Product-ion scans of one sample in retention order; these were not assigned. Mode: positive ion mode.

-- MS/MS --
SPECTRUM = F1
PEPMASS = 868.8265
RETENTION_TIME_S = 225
  Peak m/z    rel_int
---------------------
  723.3646        999
  722.3203        574
  724.4496        262
  722.4908        137
  415.0704        103
  850.4121         98
  852.4526         83
  725.4833         79
  414.1484         79
  577.2135         78
  807.3088         72
  398.0624         64
  722.6863         58
  396.1417         56
  415.2433         52
  801.5537         50
  851.5687         46
  823.3674         40

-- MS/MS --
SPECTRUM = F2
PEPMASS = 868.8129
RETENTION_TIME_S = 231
  Peak m/z    rel_int
---------------------
  723.4013        999
  722.3664        758
  414.0921        304
  724.3663        219
  383.1439        181
  415.0446        181
  668.0847        141
  378.0895        140
  721.5432        128
  705.4906        126
  493.2729        106
  822.7106        100
  729.1472         90
  585.8040         89
  723.7231         87
  576.0845         83
  851.3723         76
  790.0529         73
  443.1782         72
  848.9971         71
  722.6620         70
  851.1160         68
  713.4351         58
  850.4285         52
  737.3349         52
  745.2098         49
  625.0838         46
  839.3350         46

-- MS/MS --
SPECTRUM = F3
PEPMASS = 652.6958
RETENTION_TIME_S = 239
  Peak m/z    rel_int
---------------------
  635.2498        999
  636.2397        345
  635.5118        146
  262.8971         83
  637.2640         69
  484.7318         63
  592.2062         58
  635.9287         57
  547.1498         56
  591.0991         53
  636.4532         51
  440.9839         45
  221.0015         41

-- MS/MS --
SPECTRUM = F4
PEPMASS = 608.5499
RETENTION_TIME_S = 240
  Peak m/z    rel_int
---------------------
  591.1533        999
  571.2121        270
  565.1771        267
  591.4070        250
  592.1919        230
  353.0563        187
  310.9904        170
  382.9283        160
  591.8275        155
  473.1467        153
  351.8510        120
  576.1470        116
  247.0534        100
  303.8652         98
  308.8966         94
  534.0820         79
  405.1469         69
  238.9591         66
  516.1472         65
  545.1568         62
  461.9283         61
  547.0292         55
  544.0844         54
  574.7405         53
  266.9277         52
  589.2731         52
  505.0229         49
  546.0328         44

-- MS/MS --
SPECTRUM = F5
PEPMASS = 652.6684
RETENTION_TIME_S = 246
  Peak m/z    rel_int
---------------------
  635.1904        999
  636.3362        728
  651.1470        589
  453.9596        459
  520.2501        378
  634.8353        320
  381.0363        317
  336.0532        296
  574.9069        292
  537.1471        264
  312.8652        250
  635.6515        212
  245.8342        200
  590.0527        200
  522.0221        169
  539.8981        160
  635.2944        150
  331.8033        124
  388.9901        108
  521.2811         96
  634.2391         95
  521.0857         91
  256.9277         86
  244.8023         72

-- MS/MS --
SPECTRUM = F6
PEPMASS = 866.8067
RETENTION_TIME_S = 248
  Peak m/z    rel_int
---------------------
  720.4130        999
  850.4913        867
  721.3754        722
  722.4012        387
  412.1135        373
  851.4467        319
  864.5340        148
  413.1417        147
  723.4414        129
  720.6136        118
  721.6047        111
  414.1400         53
  784.4982         42
  704.4937         42
  850.7968         42

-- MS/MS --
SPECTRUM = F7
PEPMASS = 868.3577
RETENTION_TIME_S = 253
  Peak m/z    rel_int
---------------------
  850.5173        999
  851.4668        519
  866.4868        263
  852.4338        175
  722.4052        164
  723.4207        109
  850.7433        108

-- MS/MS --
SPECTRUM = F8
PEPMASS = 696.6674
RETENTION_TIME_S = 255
  Peak m/z    rel_int
---------------------
  679.2680        999
  560.0533        290
  525.5054        289
  461.0533        266
  677.0835        220
  678.8350        194
  448.7801        186
  559.2719        176
  677.3358        164
  506.8362        158
  369.8350        152
  681.2405        152
  347.8968        135
  530.0219        132
  307.9283        130
  597.0541        123
  680.1155        114
  449.8653        110
  485.9903        105
  579.2092         97
  677.9899         92
  207.9902         91
  388.9281         88
  451.8969         84
  397.9590         83
  625.2719         82
  394.0840         82
  480.9917         76

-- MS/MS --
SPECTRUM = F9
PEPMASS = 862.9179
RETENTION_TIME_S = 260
  Peak m/z    rel_int
---------------------
  716.2744        999
  844.4047        465
  408.1710        441
  390.0640        391
  717.4149        344
  845.4292        234
  846.4116        198
  843.0944        171
  372.0182        165
  718.3459        160
  410.0998        143
  716.4117        104
  698.1841        102
  353.9283        101
  451.1154         85
  378.1568         80
  392.1890         78
  533.1782         74
  717.8664         70
  719.3570         69
  700.3294         69
  745.2103         68
  391.1267         60
  802.3978         58
  592.9410         58
  845.6334         55
  612.0842         55
  708.0845         54

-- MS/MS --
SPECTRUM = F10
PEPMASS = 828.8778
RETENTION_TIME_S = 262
  Peak m/z    rel_int
---------------------
  811.3741        999
  812.2705        215
  812.4592        190
  813.3864        146
  767.3730        137
  768.3628        115
  458.9835         63
  584.0229         55
  811.7095         52
  327.1470         50
  485.1782         50
  326.6848         46
  501.0547         43
  617.1138         41
  333.8346         41

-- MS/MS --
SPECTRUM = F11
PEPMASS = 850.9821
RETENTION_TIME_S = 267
  Peak m/z    rel_int
---------------------
  704.3907        999
  705.3459        767
  396.1600        294
  706.3785        255
  397.1381        125
  705.5632        113
  707.3245         47
  704.6134         44

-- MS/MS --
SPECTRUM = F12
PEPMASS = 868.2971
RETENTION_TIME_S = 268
  Peak m/z    rel_int
---------------------
  866.4772        999
  722.3950        726
  723.4233        322
  850.4724        300
  414.1107        203
  851.4423        125
  721.3680         84
  724.4543         81
  862.4214         49
  866.7226         48
  852.5056         43

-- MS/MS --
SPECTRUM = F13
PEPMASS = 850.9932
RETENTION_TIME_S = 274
  Peak m/z    rel_int
---------------------
  704.4117        999
  705.3702        985
  706.3905        285
  396.1656        275
  397.1016         97
  705.6436         65
  707.4276         62
  397.3380         59
  365.0537         48
  849.3801         43

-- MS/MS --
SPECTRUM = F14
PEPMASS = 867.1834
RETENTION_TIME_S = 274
  Peak m/z    rel_int
---------------------
  722.3855        999
  720.3937        681
  721.3828        555
  412.1459        328
  723.3728        303
  414.1332        217
  850.5258        208
  413.1668        131
  865.4454        121
  851.5045        106
  864.5113         97
  720.5999         91
  415.1242         66
  394.1865         49
  380.1899         47
  397.1385         42
  722.6843         42

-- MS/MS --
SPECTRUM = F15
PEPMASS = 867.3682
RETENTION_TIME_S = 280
  Peak m/z    rel_int
---------------------
  722.4276        999
  723.3705        485
  414.1453        244
  415.1639         72
  850.4537         65
  724.4042         61
  722.6749         49
  721.4342         48
  720.5273         42

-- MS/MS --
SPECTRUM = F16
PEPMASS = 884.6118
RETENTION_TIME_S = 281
  Peak m/z    rel_int
---------------------
  866.4717        999
  704.3769        598
  867.4340        464
  396.1630        368
  705.3895        275
  382.1368        210
  738.3968        199
  868.4780        186
  852.4355        176
  414.1302        172
  412.1116        154
  722.4030        150
  882.4742        143
  739.3899        133
  368.2135        121
  397.1971         99
  720.3597         97
  867.6451         84
  853.3991         83
  740.3544         81
  706.4233         80
  384.1394         74
  723.3728         69
  864.5091         62
  369.1903         60
  383.1299         58
  260.0831         58
  484.2156         57

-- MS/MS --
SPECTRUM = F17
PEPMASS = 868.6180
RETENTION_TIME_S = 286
  Peak m/z    rel_int
---------------------
  850.5082        999
  722.4063        530
  851.4564        491
  866.5284        342
  723.4182        318
  852.4182        186
  414.1447        153
  724.3990        107
  415.2026         66
  378.1375         59
  850.7934         57
  704.4229         49
  396.1703         44
  866.7562         41

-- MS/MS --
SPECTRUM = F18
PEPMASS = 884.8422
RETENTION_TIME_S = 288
  Peak m/z    rel_int
---------------------
  866.4655        999
  867.4672        623
  704.3625        514
  382.1851        219
  852.4462        207
  396.1679        176
  868.4348        152
  705.3705        134
  412.1417        129
  368.1533        105
  414.1024        104
  720.3821        100
  882.4921         91
  738.4379         84
  853.4378         82
  384.1053         69
  260.0805         63
  397.0599         45
  721.3342         44
  740.4041         42
  739.4176         42
  722.4197         42

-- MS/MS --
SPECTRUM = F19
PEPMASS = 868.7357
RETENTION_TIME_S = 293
  Peak m/z    rel_int
---------------------
  866.5186        999
  850.4923        722
  851.4534        367
  380.1696        310
  722.4021        247
  723.4175        169
  852.4696        164
  724.4000        138
  381.1414         99
  866.7603         66
  414.1339         61
  725.4131         56
  378.1463         54
  706.4305         47
  398.2435         47
  864.5454         45

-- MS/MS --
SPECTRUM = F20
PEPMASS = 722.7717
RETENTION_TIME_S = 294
  Peak m/z    rel_int
---------------------
  704.3286        999
  576.2510        330
  705.3784        300
  414.0981        224
  560.2201        161
  706.3755        156
  704.4854        128
  415.2034        111
  577.2341         85
  398.1439         81
  662.2274         80
  413.1515         79
  561.2334         75
  704.7289         74
  380.1135         68
  578.2738         59

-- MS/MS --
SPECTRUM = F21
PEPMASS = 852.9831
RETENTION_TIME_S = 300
  Peak m/z    rel_int
---------------------
  706.4067        999
  707.3936        601
  398.1436        265
  708.3863        205
  399.1836        123
  707.6078         71

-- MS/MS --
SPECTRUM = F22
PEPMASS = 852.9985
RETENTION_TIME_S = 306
  Peak m/z    rel_int
---------------------
  706.4300        999
  707.4277        783
  398.1281        255
  708.4116        251
  399.1100        112
  706.6401         85
  709.4354         79
  380.1703         53

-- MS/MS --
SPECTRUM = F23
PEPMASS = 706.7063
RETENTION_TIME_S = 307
  Peak m/z    rel_int
---------------------
  560.2811        999
  398.1672        548
  561.2760        489
  399.1709        153
  380.1804        107
  704.3695         90
  560.4722         87
  562.2852         75

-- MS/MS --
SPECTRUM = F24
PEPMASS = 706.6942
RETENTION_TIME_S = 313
  Peak m/z    rel_int
---------------------
  560.2617        999
  398.1401        544
  561.2417        462
  399.1225        158
  562.2457         88
  704.3705         61
  380.1265         42

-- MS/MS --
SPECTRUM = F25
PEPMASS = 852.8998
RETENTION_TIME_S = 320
  Peak m/z    rel_int
---------------------
  706.4413        999
  707.4084        767
  398.1392        285
  850.5737        253
  708.4047        182
  399.1477        138

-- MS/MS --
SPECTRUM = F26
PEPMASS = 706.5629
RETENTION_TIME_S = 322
  Peak m/z    rel_int
---------------------
  560.2758        999
  398.1403        406
  561.2837        320
  399.1499        137
  562.2761        114
  704.3694         47
  380.1660         46

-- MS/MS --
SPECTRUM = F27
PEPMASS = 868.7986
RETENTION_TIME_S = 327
  Peak m/z    rel_int
---------------------
  850.4754        999
  836.4672        679
  851.4622        523
  837.4331        377
  866.5059        215
  722.4179        176
  852.4894        136
  838.3776        125
  723.4291         81
  380.1280         79
  414.1627         49
  780.3835         45

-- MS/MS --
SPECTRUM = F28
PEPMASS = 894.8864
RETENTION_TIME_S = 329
  Peak m/z    rel_int
---------------------
  734.3874        999
  750.4050        870
  748.3781        463
  735.4278        384
  398.1391        379
  751.3921        349
  834.4738        256
  850.4479        231
  416.1626        204
  749.3816        187
  706.3495        155
  836.4309        151
  835.5084        123
  878.5434        121
  673.1958        111
  878.3446        110
  704.5533         96
  707.4151         92
  399.1191         88
  879.3579         79
  674.1978         77
  773.2944         76
  722.3624         74
  380.0388         68
  688.4544         65
  868.5406         64
  851.5793         62
  629.3298         62

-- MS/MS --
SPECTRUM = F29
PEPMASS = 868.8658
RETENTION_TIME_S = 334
  Peak m/z    rel_int
---------------------
  850.4609        999
  836.4156        683
  851.4693        460
  866.5086        436
  837.4683        266
  722.3965        211
  852.4766        169
  849.4841        145
  706.3842        108
  723.3658        104
  707.3214         91
  380.1809         81
  398.1397         80
  838.4828         73
  415.0642         58
  823.4344         57
  780.3682         52
  808.3795         44

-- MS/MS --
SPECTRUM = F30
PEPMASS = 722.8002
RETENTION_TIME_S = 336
  Peak m/z    rel_int
---------------------
  704.3605        999
  705.3835        724
  690.3151        700
  706.2927        298
  691.3572        241
  704.4865        182
  576.1719        154
  691.9570         96
  703.2276         91
  648.4112         84
  640.1613         81
  382.9934         79
  690.4890         78
  393.9754         74
  692.3648         72
  204.0211         68
  544.1783         64
  611.9277         64
  703.5404         63
  396.0772         63
  677.8038         62
  461.9284         62
  412.2406         61
  631.0936         61
  261.2303         60
  669.1779         60
  223.1153         58
  430.1989         55

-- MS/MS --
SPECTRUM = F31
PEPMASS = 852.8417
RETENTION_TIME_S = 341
  Peak m/z    rel_int
---------------------
  706.4219        999
  707.3772        811
  708.4052        248
  398.1451        234
  399.1435        132
  850.5943         82
  380.1203         66

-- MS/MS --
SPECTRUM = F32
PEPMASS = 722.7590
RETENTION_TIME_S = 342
  Peak m/z    rel_int
---------------------
  704.3741        999
  690.4160        457
  528.0844        415
  550.1469        354
  640.3040        296
  705.0405        257
  414.1740        240
  703.2601        239
  546.1154        212
  678.1471        202
  488.1505        166
  605.6172        164
  394.0533        159
  529.0850        156
  706.3610        152
  657.2093        146
  573.0840        145
  235.9594        143
  328.7717        142
  396.1198        141
  691.3345        135
  648.1774        134
  705.2365        133
  444.0842        132
  679.1776        122
  607.1517        122
  268.1467        122
  368.0219        120

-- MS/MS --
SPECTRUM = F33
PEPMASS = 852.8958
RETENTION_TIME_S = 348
  Peak m/z    rel_int
---------------------
  706.4083        999
  707.3987        717
  398.1519        219
  708.3282        147
  399.1043        121
  708.5477         54
  380.1835         41

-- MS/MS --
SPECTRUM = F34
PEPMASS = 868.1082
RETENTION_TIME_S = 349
  Peak m/z    rel_int
---------------------
  866.5466        999
  722.3902        657
  706.3719        650
  850.4698        580
  849.2781        403
  707.3807        362
  723.3862        356
  851.3196        240
  836.5065        195
  413.0716        176
  718.3656        170
  848.2874        157
  577.4282        150
  795.5845        149
  721.6099        148
  371.0217        147
  851.5751        146
  777.3047        144
  734.2825        137
  683.2109        132
  398.0928        132
  852.6742        130
  709.1471        122
  808.1927        120
  831.2100        120
  370.3115        117
  692.0847        116
  646.0951        115

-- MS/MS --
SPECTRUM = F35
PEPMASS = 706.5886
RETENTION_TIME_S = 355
  Peak m/z    rel_int
---------------------
  560.3271        999
  561.3333        359
  398.1321        349
  690.1801        160
  689.3170        131
  688.4716        127
  385.1782        118
  319.9599         97
  605.0252         92
  674.3951         91
  399.2016         80
  398.3413         79
  653.1788         77
  380.2716         76
  663.3363         75
  551.1469         68
  686.8032         67
  344.9744         63
  314.9905         62
  614.2093         62
  353.0533         57
  654.1155         57
  542.1779         56
  587.9589         55
  490.1152         54
  443.0842         51
  363.9907         49
  662.2720         49

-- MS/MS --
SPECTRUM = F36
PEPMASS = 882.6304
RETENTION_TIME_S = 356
  Peak m/z    rel_int
---------------------
  863.3847        999
  865.4609        908
  866.2807        874
  880.4752        797
  428.1115        742
  736.3127        676
  846.2714        659
  590.1736        646
  854.4036        599
  441.0846        538
  737.3989        515
  418.0537        500
  802.5227        478
  409.0070        461
  845.0345        423
  400.1892        407
  853.3685        397
  547.2410        385
  455.0862        342
  765.0233        339
  792.3589        312
  851.5471        304
  721.0222        294
  426.1198        286
  382.3045        284
  320.8653        281
  837.3314        277
  399.0493        270

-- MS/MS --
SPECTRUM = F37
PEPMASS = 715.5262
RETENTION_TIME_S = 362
  Peak m/z    rel_int
---------------------
  384.9518        999
  556.9936        808
  386.9759        578
  678.2666        493
  696.2343        452
  556.0550        431
  596.0911        409
  578.0906        311
  560.1525        285
  478.0335        272
  366.9136        266
  437.8813        243
  697.2618        235
  520.0695        220
  558.0123        212
  438.9486        182
  538.1041        170
  266.9232        167
  660.2175        162
  679.2803        154
  557.1636        152
  539.0726        138
  368.9153        131
  597.1060        115
  386.0194        114
  398.8989        107
  382.9614        103
  579.2104        102

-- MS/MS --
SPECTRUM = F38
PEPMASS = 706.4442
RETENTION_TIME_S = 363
  Peak m/z    rel_int
---------------------
  560.2432        999
  561.2227        424
  634.9877        374
  375.0348        369
  398.1295        340
  689.2092        300
  688.2444        298
  562.2357        289
  393.9071        273
  687.2929        211
  376.0923        211
  344.8207        210
  351.0125        208
  609.1666        207
  646.4655        200
  311.9596        194
  669.2662        170
  674.1591        167
  546.0033        165
  361.9893        162
  468.9930        154
  550.8657        145
  582.1781        117
  625.1847        114
  590.0217        113
  563.1160        113
  460.9906        106
  491.1161        105

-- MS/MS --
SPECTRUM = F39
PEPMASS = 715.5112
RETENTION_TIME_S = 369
  Peak m/z    rel_int
---------------------
  384.9004        999
  386.9293        909
  556.9985        708
  697.3155        619
  560.1043        505
  539.0417        454
  385.9586        317
  383.9252        303
  438.8880        303
  558.0844        295
  634.8969        276
  398.9056        268
  614.1752        263
  368.9738        262
  538.0742        253
  402.2440        252
  555.8757        247
  557.7899        220
  648.2094        216
  696.1483        201
  683.1354        191
  661.2891        190
  401.9132        180
  673.1915        180
  615.9909        166
  369.7430        165
  440.1312        163
  555.6676        162

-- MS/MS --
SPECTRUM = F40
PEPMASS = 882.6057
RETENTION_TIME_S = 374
  Peak m/z    rel_int
---------------------
  428.0883        999
  382.1033        753
  736.3613        536
  410.0739        441
  429.1188        316
  737.2939        263
  590.2399        238
  383.1753        171
  591.2426        167
  836.6041        152
  837.4381        102
  865.6690         94
  364.0827         75
  574.2946         67
  836.3570         64
  864.5238         62
  865.3925         61
  737.4775         57
  738.2735         55
  365.1815         55
  838.6721         53
  586.5536         50
  862.9078         49
  430.0925         45
  880.4528         44
  427.0415         42

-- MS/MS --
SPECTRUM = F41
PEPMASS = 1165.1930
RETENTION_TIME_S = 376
  Peak m/z    rel_int
---------------------
  850.4936        999
  706.4368        576
  851.4915        546
  380.1795        452
  852.4848        376
  398.1779        337
  707.4182        256
 1146.8331        163
  992.6733        147
  993.6407        124
  853.5131        121
 1018.6279        116
 1162.8685        114
 1019.6831        104
  963.6504         96
  399.1673         96
  381.1885         87
 1147.7699         82
  704.3943         79
  962.6990         72
  560.3013         69
 1064.5791         59
 1066.6799         55
  705.4579         51
  708.4633         49
  974.6003         46
  854.5787         45
 1065.6135         42

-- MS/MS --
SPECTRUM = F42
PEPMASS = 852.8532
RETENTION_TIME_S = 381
  Peak m/z    rel_int
---------------------
  706.3976        999
  707.3879        572
  398.1232        279
  708.4532        253
  560.5342         57
  835.3966         50

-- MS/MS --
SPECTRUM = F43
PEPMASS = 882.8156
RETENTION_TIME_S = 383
  Peak m/z    rel_int
---------------------
  428.0717        999
  736.3853        776
  737.3362        544
  864.3887        461
  865.3873        407
  429.1409        343
  410.0521        251
  590.2644        245
  411.0713        235
  847.4819        192
  866.0611        187
  863.0802        181
  840.3111        176
  326.8030        168
  866.5651        165
  863.4266        163
  717.1779        153
  511.0530        152
  819.3862        145
  738.3495        144
  382.0599        140
  742.2718        128
  837.4648        128
  823.3985        126
  571.0285        125
  863.7169        124
  509.0842        117
  551.0773        111

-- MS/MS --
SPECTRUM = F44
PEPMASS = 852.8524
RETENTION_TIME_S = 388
  Peak m/z    rel_int
---------------------
  706.4294        999
  707.3514        666
  398.1207        213
  708.3959        165
  399.1457         82
  794.3331         61
  833.3240         45
  833.8372         42
  834.3914         42
  659.3083         42

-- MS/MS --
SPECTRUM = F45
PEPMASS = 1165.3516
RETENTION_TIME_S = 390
  Peak m/z    rel_int
---------------------
  850.5083        999
  851.4348        492
  706.4318        429
  852.4445        195
 1162.8295        194
  707.4558        180
 1018.6659        159
  992.6290        135
  380.1172        129
 1019.7100        114
  398.1295        110
 1065.7393        105
 1064.6388         96
 1146.7646         65
  993.7156         62
 1163.7289         58
 1147.7711         46
 1020.6943         41

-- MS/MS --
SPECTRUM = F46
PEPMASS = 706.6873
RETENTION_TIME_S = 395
  Peak m/z    rel_int
---------------------
  560.2271        999
  561.2646        634
  398.0787        270
  399.2266        130
  374.9193         72
  687.3793         61
  562.2745         55

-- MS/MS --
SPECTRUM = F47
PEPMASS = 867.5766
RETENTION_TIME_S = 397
  Peak m/z    rel_int
---------------------
  849.3948        999
  850.3974        513
  395.0771        270
  413.0889        180
  377.0871        141
  831.3973        102
  359.1053         96
  721.3926         89
  396.0460         82
  832.3668         70
  722.3801         65
  851.4818         64
  292.9186         63
  398.0811         61
  256.9317         55
  706.4155         48

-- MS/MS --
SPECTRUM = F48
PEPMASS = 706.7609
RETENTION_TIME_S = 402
  Peak m/z    rel_int
---------------------
  560.2578        999
  561.2694        520
  398.1228        281
  399.1733         93
  562.2487         85
  380.1640         57
  687.1821         51
  499.0297         47
  384.2718         44
  563.3065         43
  688.2591         40

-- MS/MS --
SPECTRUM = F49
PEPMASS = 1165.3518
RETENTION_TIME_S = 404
  Peak m/z    rel_int
---------------------
  850.5347        999
  851.4858        558
  706.4048        210
 1018.7354        182
  852.4493        175
 1019.6790        139
  992.6375        125
  707.4109        111
  380.1665        101
  993.6222         98
 1064.7505         90
 1065.7336         72
 1162.9287         68
  398.1714         66
  706.5677         42

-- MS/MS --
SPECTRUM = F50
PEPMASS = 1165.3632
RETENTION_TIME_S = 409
  Peak m/z    rel_int
---------------------
  850.5215        999
  851.4324        580
  706.4207        303
 1162.8325        225
  852.4554        222
 1018.7271        175
 1019.7250        153
  707.4337        135
  992.7501        124
  993.6888         97
  380.1166         89
  398.1558         88
 1065.6697         73
 1064.6699         70
 1163.8607         66
  963.6415         58
 1146.8176         57
  853.5360         56
  962.6861         48
  381.1960         42
  399.1823         41

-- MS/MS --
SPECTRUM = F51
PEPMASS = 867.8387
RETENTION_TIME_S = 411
  Peak m/z    rel_int
---------------------
  849.4025        999
  850.4119        489
  376.9958        362
  722.4009        355
  398.0892        210
  538.0819        194
  830.4149        179
  835.5941        179
  723.4850        177
  707.3026        165
  848.3859        147
  849.0590        142
  683.2095        141
  466.9115        139
  413.1281        131
  364.9594        125
  831.3553        124
  418.9728        122
  608.0626        120
  710.2720        112
  866.3371        109
  706.2805        102
  561.9908        101
  592.0845         82
  836.4049         81
  557.3988         80
  851.4377         80
  395.0245         77

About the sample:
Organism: Fungi
MS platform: amaZon X
Study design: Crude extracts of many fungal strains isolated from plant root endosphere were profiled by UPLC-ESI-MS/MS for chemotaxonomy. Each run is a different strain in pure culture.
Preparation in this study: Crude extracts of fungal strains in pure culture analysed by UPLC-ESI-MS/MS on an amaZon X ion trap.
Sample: material: crude extract of pure fungal culture; setting: root endosphere isolate; method: UPLC-ESI-MS/MS, amaZon X
Dataset: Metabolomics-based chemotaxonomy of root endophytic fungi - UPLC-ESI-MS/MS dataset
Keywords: Endophytes, Fungi
